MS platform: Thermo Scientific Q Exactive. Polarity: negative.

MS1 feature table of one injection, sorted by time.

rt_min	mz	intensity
1.95	147.092	1.1e4
1.95	252.066	7.7e3
1.96	100.946	4.7e4
1.96	175.124	1.0e4
1.98	192.904	1.8e4
1.98	152.010	8.9e3
1.99	190.903	1.3e4
1.99	123.045	9.3e3
1.99	210.015	8.7e3
1.99	206.892	8.5e3
2.00	279.163	6.1e4
2.00	98.956	5.9e4
2.00	307.195	3.6e4
2.00	467.143	1.2e4
2.00	395.247	1.1e4
2.00	154.940	8.5e3
2.01	439.113	6.5e4
2.01	337.205	5.1e4
2.01	421.226	4.8e4
2.01	321.210	2.6e4
2.01	323.190	2.4e4
2.01	294.182	1.8e4
2.01	535.282	1.8e4
2.01	351.221	1.6e4
2.01	647.247	1.3e4
2.01	409.226	1.0e4
2.01	119.036	9.1e3
2.02	513.164	5.8e4
2.02	547.282	3.9e4
2.02	332.174	2.8e4
2.02	142.898	2.7e4
2.02	381.231	2.7e4
2.02	158.886	2.4e4
2.02	157.885	1.5e4
2.02	189.904	1.4e4
2.02	162.893	1.4e4
2.02	481.159	1.3e4
2.02	665.354	1.1e4
2.02	181.035	8.3e3
2.03	174.908	9.4e4
